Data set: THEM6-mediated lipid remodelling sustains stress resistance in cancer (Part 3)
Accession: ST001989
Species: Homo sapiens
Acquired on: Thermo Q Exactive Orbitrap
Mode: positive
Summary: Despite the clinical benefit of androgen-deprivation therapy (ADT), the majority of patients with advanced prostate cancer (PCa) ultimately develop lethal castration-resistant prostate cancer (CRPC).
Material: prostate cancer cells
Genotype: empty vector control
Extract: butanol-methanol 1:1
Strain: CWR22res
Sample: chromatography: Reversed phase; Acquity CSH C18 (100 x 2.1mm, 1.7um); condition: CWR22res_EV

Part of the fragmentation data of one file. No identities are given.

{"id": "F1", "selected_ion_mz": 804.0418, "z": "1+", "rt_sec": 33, "Mz": [139.997,168.065,186.076,190.973,204.086,369.237,780.210], "abundance": [55,78,194,61,999,76,89]}

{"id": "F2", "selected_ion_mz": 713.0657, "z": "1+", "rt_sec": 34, "Mz": [177.042,179.040,181.037,232.043,234.041,283.049,285.046,287.043,289.041,336.051,338.049,340.046,342.044,391.051,393.047], "abundance": [244,280,41,45,30,417,999,535,62,151,638,485,73,53,39]}

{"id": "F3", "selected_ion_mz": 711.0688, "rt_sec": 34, "Mz": [177.043,179.040,232.043,283.049,285.046,287.042,336.052,338.049,340.045,391.052,417.405], "abundance": [287,203,38,729,999,228,311,616,213,54,31]}

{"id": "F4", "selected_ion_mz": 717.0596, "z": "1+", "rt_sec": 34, "Mz": [71.006,100.009,177.043,179.040,181.036,283.049,285.045,287.043,289.041,290.003,292.959,338.049,340.045,342.043,344.001,345.961], "abundance": [81,94,101,375,140,125,727,999,556,106,244,284,589,484,121,149]}

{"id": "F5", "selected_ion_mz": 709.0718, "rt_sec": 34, "Mz": [50.939,177.044,179.041,283.048,283.073,285.046,294.869,303.129,336.053,338.049,625.057], "abundance": [60,229,121,999,84,717,87,73,513,547,88]}

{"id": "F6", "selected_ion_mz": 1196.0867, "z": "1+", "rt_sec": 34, "Mz": [325.320,528.310,665.923,1138.659], "abundance": [708,817,779,999]}

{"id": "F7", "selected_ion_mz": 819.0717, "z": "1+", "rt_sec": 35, "Mz": [91.294,91.500,127.339,245.958,469.221,500.151], "abundance": [999,523,694,646,652,770]}

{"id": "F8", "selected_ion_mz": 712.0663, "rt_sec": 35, "Mz": [59.054,167.114,172.066,283.205,481.368], "abundance": [845,761,959,866,999]}

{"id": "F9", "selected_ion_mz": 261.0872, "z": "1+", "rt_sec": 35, "Mz": [62.982,80.948,82.945,104.107,104.992,105.110,135.002,140.903,142.900,142.947,150.014,160.034,164.929,200.859,202.008,203.013,215.008,220.019,220.067,222.887,224.885,261.087], "abundance": [71,428,682,36,250,36,30,80,73,123,41,85,650,54,87,28,48,598,47,86,126,999]}

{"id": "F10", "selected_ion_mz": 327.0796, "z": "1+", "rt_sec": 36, "Mz": [80.948,82.945,98.984,116.967,160.035,164.930,169.985,170.042,191.040,198.038,208.892,309.072,327.079], "abundance": [913,575,125,105,215,161,674,187,370,171,131,104,999]}

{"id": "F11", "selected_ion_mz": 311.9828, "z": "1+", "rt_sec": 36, "Mz": [80.948,90.977,134.018,160.034,164.929,176.029,176.041,176.064,196.865,203.053,214.006,225.033], "abundance": [367,37,320,247,278,999,210,257,56,51,89,33]}

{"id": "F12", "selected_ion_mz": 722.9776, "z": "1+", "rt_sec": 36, "Mz": [53.166,54.589,62.778,81.288,91.295,216.922,233.421,281.400,455.330,669.768], "abundance": [557,485,650,607,704,892,999,725,730,800]}

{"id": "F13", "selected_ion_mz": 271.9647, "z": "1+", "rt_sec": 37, "Mz": [135.977,136.048,160.034,214.005,271.964], "abundance": [114,40,59,999,339]}

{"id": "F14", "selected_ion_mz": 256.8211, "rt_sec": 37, "Mz": [80.948,120.003,121.007,133.085,140.067,148.035,160.034,219.083,239.149], "abundance": [277,999,748,171,253,146,969,169,147]}

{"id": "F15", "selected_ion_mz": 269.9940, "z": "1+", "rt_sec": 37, "Mz": [134.018], "abundance": [999]}

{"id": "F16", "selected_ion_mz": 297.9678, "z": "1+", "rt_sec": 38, "Mz": [83.088,86.096,99.084,104.107,136.062,164.929,214.006,229.979,230.003,230.029,238.990,297.966], "abundance": [31,35,34,461,37,131,67,999,38,81,283,83]}

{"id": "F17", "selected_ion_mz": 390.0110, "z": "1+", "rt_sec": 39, "Mz": [78.060,135.954,216.138,390.010], "abundance": [52,60,71,999]}

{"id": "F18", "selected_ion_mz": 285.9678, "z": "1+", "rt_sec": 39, "Mz": [87.911,149.992,150.013,196.877], "abundance": [95,999,152,201]}

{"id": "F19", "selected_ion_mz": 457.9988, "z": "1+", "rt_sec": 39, "Mz": [74.039,102.891,171.150,176.164,235.073,334.726,390.009], "abundance": [261,240,300,299,332,384,999]}

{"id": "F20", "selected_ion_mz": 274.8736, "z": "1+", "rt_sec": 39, "Mz": [122.924,177.024,180.903,190.911], "abundance": [999,51,47,41]}

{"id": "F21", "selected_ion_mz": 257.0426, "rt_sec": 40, "Mz": [52.659,57.125,112.687,114.596,158.921,177.036], "abundance": [65,77,77,82,999,80]}

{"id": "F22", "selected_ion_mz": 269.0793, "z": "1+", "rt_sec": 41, "Mz": [70.040,156.076,164.929], "abundance": [353,646,999]}

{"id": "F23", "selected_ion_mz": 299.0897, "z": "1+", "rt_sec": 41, "Mz": [52.961,102.013,104.144,166.805,191.807,294.198], "abundance": [647,856,786,910,830,999]}

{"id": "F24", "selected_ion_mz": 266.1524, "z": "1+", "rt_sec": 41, "Mz": [65.927,115.075,122.071,180.099,266.148], "abundance": [112,204,250,144,999]}

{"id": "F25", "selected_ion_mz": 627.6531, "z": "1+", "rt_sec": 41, "Mz": [71.878,74.956,88.860,231.191,341.351,377.977,543.544], "abundance": [42,38,40,54,999,46,59]}

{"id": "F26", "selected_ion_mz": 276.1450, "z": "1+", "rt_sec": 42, "Mz": [97.065,157.086,258.182,267.121], "abundance": [999,789,139,160]}

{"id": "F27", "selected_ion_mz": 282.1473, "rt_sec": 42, "Mz": [56.903,142.948,193.826,250.176], "abundance": [56,999,70,199]}

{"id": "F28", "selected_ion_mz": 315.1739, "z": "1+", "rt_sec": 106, "Mz": [91.054,98.126,117.069,254.843], "abundance": [95,33,999,31]}

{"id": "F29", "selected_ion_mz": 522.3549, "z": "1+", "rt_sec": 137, "Mz": [104.106,184.072,249.932,504.338,522.350], "abundance": [503,999,241,284,618]}

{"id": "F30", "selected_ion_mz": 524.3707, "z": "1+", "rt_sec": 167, "Mz": [54.759,57.870,60.617,70.822,184.073,250.658,524.368], "abundance": [31,32,33,35,999,42,94]}

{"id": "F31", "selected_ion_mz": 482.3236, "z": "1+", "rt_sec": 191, "Mz": [72.439,158.397,283.174,284.320,341.304], "abundance": [149,150,253,146,999]}

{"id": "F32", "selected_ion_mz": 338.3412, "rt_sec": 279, "Mz": [55.066,136.926,142.948,158.913,338.340], "abundance": [78,93,999,96,416]}

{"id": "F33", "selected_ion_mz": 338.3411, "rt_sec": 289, "Mz": [60.387,65.325,142.948,180.468,190.119,232.429,338.340], "abundance": [61,74,999,95,89,83,217]}

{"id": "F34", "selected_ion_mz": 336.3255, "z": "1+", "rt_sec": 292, "Mz": [75.061,103.885,106.066,151.096,254.769,319.297], "abundance": [288,386,377,987,414,999]}

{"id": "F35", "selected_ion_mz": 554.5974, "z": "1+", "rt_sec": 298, "Mz": [96.129,183.058,249.897,253.073,268.299,287.306,478.517,529.819,554.596], "abundance": [133,130,135,131,999,208,154,153,358]}

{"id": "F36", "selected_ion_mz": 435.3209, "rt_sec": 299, "Mz": [77.084,80.059,160.135,210.235,220.800,284.085,362.895,374.411], "abundance": [694,671,999,841,934,798,952,854]}

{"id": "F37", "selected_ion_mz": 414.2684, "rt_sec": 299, "Mz": [120.966,157.151,195.885,218.942,293.218,414.267], "abundance": [999,67,68,118,74,374]}

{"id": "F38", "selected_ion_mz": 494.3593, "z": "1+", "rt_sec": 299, "Mz": [50.081,98.971,194.952,210.182,288.709,322.347,331.073,338.805,340.356,422.471,494.358], "abundance": [343,469,411,475,602,999,469,494,687,443,719]}

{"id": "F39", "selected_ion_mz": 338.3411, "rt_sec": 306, "Mz": [91.994,142.948,211.833,290.362,294.790,303.303,334.146,338.341], "abundance": [86,999,83,95,84,117,100,289]}

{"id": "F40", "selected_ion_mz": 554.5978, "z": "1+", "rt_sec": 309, "Mz": [176.863,268.298,287.305,339.916,482.233,554.592], "abundance": [116,999,168,118,128,277]}

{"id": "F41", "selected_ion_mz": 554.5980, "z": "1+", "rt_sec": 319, "Mz": [268.298,372.978,456.104,554.594], "abundance": [999,129,133,240]}

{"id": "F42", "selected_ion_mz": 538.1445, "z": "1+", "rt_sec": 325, "Mz": [67.015,70.957,80.904,82.946,223.062,299.060,463.359,468.116,492.464,510.913], "abundance": [85,88,95,124,999,670,101,101,124,153]}

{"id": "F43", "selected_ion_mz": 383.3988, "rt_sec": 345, "Mz": [63.897,65.484,69.145,75.154,99.785,124.300,132.228,142.210,348.803], "abundance": [723,808,787,999,804,888,944,927,968]}

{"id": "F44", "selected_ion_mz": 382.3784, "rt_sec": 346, "Mz": [66.926,89.894,144.925,336.344,345.224,358.288], "abundance": [652,729,758,923,999,905]}

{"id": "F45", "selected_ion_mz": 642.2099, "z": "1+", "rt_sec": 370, "Mz": [109.149,192.070,237.078,299.062,336.761,352.075,355.067,358.400,359.026,371.099,376.412,567.554,624.321], "abundance": [143,156,229,154,150,148,999,142,179,225,152,157,160]}

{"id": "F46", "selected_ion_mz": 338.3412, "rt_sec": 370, "Mz": [82.054,83.085,92.032,98.078,142.948,338.339], "abundance": [56,69,64,48,999,290]}

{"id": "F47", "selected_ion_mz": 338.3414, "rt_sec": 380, "Mz": [74.983,82.969,97.102,116.047,142.948,326.402,338.339], "abundance": [40,42,59,47,999,52,165]}

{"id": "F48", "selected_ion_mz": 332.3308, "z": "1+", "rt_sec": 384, "Mz": [52.372,99.142,110.585,133.754,149.059,259.188,304.546,332.329], "abundance": [63,81,78,74,437,102,84,999]}

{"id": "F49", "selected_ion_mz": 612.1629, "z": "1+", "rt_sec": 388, "Mz": [62.944,223.063,250.929,297.081,299.061,353.684,355.068,365.781,500.661,523.200,545.870,565.829], "abundance": [137,637,148,366,999,161,582,168,145,186,172,190]}

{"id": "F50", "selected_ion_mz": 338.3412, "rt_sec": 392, "Mz": [128.038,129.084,135.941,142.948,264.071,338.340], "abundance": [58,52,44,999,78,274]}

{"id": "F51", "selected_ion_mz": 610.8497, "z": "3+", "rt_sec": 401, "Mz": [200.225,218.942,240.591,256.451,352.529,521.183,548.434,627.754,893.039,992.972,1420.606], "abundance": [104,999,105,101,125,149,155,152,170,158,173]}
